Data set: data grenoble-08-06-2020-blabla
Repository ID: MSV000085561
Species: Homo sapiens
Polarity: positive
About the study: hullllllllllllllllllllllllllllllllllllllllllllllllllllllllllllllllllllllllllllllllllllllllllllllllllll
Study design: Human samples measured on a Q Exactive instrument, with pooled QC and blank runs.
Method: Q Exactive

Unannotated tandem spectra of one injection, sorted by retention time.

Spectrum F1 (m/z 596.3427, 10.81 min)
- ++++ > 60 %: 184.0759, 596.3448
- +++ 25–60 %: 86.0982, 125.0018
- ++ 5–25 %: 60.0824, 71.0747, 104.1088
- + ≤ 5 %: 214.9429, 550.2690

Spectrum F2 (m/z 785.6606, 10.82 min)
- ++++ > 60 %: 184.0759
- +++ 25–60 %: 86.0982, 125.0017
- ++ 5–25 %: 60.0824, 185.0795
- + ≤ 5 %: 71.0747, 87.1014, 98.9860

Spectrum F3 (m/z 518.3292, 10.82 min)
- ++++ > 60 %: 518.3289
- +++ 25–60 %: 104.1089
- ++ 5–25 %: 86.0982, 146.9838, 313.2778, 459.2543
- + ≤ 5 %: 57.0715, 60.0824, 71.0747, 71.0873, 85.1030

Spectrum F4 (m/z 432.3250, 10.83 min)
- ++++ > 60 %: 432.3250
- ++ 5–25 %: 81.0716, 86.0983, 95.0874, 97.0667, 98.0700, 107.0875, 109.1030, 177.1300, 178.1334, 396.3027, 414.3134
- + ≤ 5 %: 55.0559, 93.0716, 105.0718, 119.0873, 121.0669, 121.1031, 133.1030, 149.0984, 359.1717, 368.3073

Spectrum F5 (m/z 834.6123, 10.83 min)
- ++++ > 60 %: 184.0759, 834.6104
- +++ 25–60 %: 86.0982
- ++ 5–25 %: 60.0824, 71.0747, 125.0017
- + ≤ 5 %: 98.9860, 104.1087

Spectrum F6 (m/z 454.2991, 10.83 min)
- ++++ > 60 %: 313.2776, 454.2990
- +++ 25–60 %: 436.2887
- ++ 5–25 %: 57.0715, 62.0617, 71.0873, 85.1030, 95.0874, 282.2829
- + ≤ 5 %: 72.9565, 81.0716, 83.0873, 96.9468, 97.1024, 98.9859, 109.1031, 155.0117, 184.9541, 340.8406, 393.2474

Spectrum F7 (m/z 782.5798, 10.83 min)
- ++++ > 60 %: 184.0760, 782.5795
- +++ 25–60 %: 86.0983
- ++ 5–25 %: 60.0824, 125.0018
- + ≤ 5 %: 71.0747, 98.9861, 104.1089

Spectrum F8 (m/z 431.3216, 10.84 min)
- ++++ > 60 %: 431.3213
- +++ 25–60 %: 97.0667
- ++ 5–25 %: 81.0716, 95.0874, 107.0874, 109.1032, 149.0984, 177.1298, 395.2995, 413.3109
- + ≤ 5 %: 93.0715, 97.1032, 105.0719, 109.0668, 119.0877, 121.0667, 121.1032, 133.1032, 145.1030, 159.1195, 269.1938, 367.3043

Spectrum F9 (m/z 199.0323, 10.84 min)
- ++++ > 60 %: 125.0045
- +++ 25–60 %: 106.9938, 158.0051, 176.0159
- ++ 5–25 %: 55.9360, 74.0982, 78.9988, 97.0095, 100.0776, 128.9527, 130.0100, 135.9474, 146.9635, 148.0204, 158.9637
- + ≤ 5 %: 88.9702, 153.9581, 176.9741, 199.0316

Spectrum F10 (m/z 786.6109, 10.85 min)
- ++++ > 60 %: 184.0759, 786.6078
- +++ 25–60 %: 86.0982
- ++ 5–25 %: 60.0824, 125.0017
- + ≤ 5 %: 71.0747, 98.9860, 185.0795

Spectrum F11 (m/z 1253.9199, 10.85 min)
- ++++ > 60 %: 184.0759
- +++ 25–60 %: 86.0982, 1253.9197
- ++ 5–25 %: 60.0824, 71.0746, 104.1088, 125.0017
- + ≤ 5 %: 98.9860

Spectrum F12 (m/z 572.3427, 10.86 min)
- ++++ > 60 %: 184.0759, 572.3423
- +++ 25–60 %: 86.0982
- ++ 5–25 %: 60.0824, 125.0017
- + ≤ 5 %: 71.0747, 104.1088

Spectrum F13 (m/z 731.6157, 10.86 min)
- ++++ > 60 %: 184.0759
- +++ 25–60 %: 86.0982, 731.6155
- ++ 5–25 %: 60.0824, 125.0017
- + ≤ 5 %: 71.0747, 104.1088

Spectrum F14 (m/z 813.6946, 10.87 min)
- ++++ > 60 %: 184.0759
- +++ 25–60 %: 86.0982, 813.7021
- ++ 5–25 %: 60.0824, 125.0017
- + ≤ 5 %: 71.0747, 104.1089, 185.0793

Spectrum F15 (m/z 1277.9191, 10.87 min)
- ++++ > 60 %: 184.0759
- +++ 25–60 %: 86.0982, 104.1088, 1277.9200
- ++ 5–25 %: 60.0824, 71.0747, 125.0017
- + ≤ 5 %: 98.9860

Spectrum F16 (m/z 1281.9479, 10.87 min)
- ++++ > 60 %: 184.0759
- +++ 25–60 %: 86.0982, 1281.9487
- ++ 5–25 %: 60.0824, 71.0746, 104.1088, 125.0017
- + ≤ 5 %: 98.9859, 185.0795

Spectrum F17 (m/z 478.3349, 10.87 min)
- ++++ > 60 %: 86.0982, 478.3354
- ++ 5–25 %: 57.0715, 71.0746, 125.0017, 163.0176, 184.0758, 419.2608
- + ≤ 5 %: 56.0510, 71.0872, 81.0716, 85.1030, 95.0873, 98.9859, 181.0284

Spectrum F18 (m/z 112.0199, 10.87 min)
- ++++ > 60 %: 89.0038, 98.0091
- +++ 25–60 %: 100.0128
- ++ 5–25 %: 79.9986, 83.0870, 84.0825, 88.0060, 97.0113, 101.0129, 107.0145, 112.0200
- + ≤ 5 %: 91.0075

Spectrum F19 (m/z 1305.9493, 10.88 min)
- ++++ > 60 %: 184.0759
- +++ 25–60 %: 86.0982, 1305.9514
- ++ 5–25 %: 60.0824, 71.0746, 104.1088, 125.0017
- + ≤ 5 %: 98.9860

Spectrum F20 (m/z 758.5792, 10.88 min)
- ++++ > 60 %: 184.0759, 758.5790
- +++ 25–60 %: 86.0982
- ++ 5–25 %: 60.0824, 125.0017
- + ≤ 5 %: 71.0747

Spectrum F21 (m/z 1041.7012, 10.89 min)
- ++++ > 60 %: 104.1088, 184.0759, 1041.7019
- +++ 25–60 %: 86.0982
- ++ 5–25 %: 60.0824, 71.0746, 125.0017

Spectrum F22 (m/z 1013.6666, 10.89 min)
- ++++ > 60 %: 104.1088, 459.2540, 1013.6671
- ++ 5–25 %: 60.0824, 86.0982, 146.9837, 313.2777, 518.3282
- + ≤ 5 %: 57.0715, 71.0747, 71.0872

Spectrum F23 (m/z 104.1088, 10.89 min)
- ++++ > 60 %: 104.1088
- +++ 25–60 %: 58.0668
- ++ 5–25 %: 60.0824
- + ≤ 5 %: 86.0615

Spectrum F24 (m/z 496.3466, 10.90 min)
- ++++ > 60 %: 104.1089, 184.0759, 496.3463
- +++ 25–60 %: 86.0982
- ++ 5–25 %: 60.0824, 125.0017
- + ≤ 5 %: 57.0715, 71.0747, 478.3352

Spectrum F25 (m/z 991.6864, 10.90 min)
- ++++ > 60 %: 104.1088, 184.0759
- +++ 25–60 %: 86.0982, 991.6846
- ++ 5–25 %: 60.0824, 125.0017
- + ≤ 5 %: 71.0746, 478.3346, 496.3463

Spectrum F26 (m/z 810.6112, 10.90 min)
- ++++ > 60 %: 184.0759
- +++ 25–60 %: 86.0982, 125.0017, 810.6102
- ++ 5–25 %: 60.0824
- + ≤ 5 %: 71.0747, 98.9860

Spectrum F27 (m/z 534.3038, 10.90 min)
- ++++ > 60 %: 534.3024
- +++ 25–60 %: 104.1088
- ++ 5–25 %: 86.0982
- + ≤ 5 %: 60.0824, 71.0746, 475.2257

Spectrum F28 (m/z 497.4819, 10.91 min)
- ++++ > 60 %: 104.1088, 184.0758
- +++ 25–60 %: 86.0982, 125.0017, 185.0794
- ++ 5–25 %: 60.0824, 71.0747, 87.1014, 105.1121, 479.3375
- + ≤ 5 %: 57.0715, 314.2798

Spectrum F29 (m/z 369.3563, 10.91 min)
- ++++ > 60 %: 369.3562
- +++ 25–60 %: 147.1187
- ++ 5–25 %: 57.0714, 67.0559, 69.0715, 81.0716, 83.0872, 93.0715, 95.0874, 105.0715, 107.0872, 109.1030, 119.0875, 121.1031, 123.1189, 133.1029, 135.1187, 149.1347, 161.1347, 175.1505
- + ≤ 5 %: 55.0558, 97.1032

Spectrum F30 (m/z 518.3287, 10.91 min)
- ++++ > 60 %: 104.1088, 518.3287
- ++ 5–25 %: 86.0982, 146.9838, 313.2777, 459.2543
- + ≤ 5 %: 57.0715, 60.0825, 71.0747, 71.0872
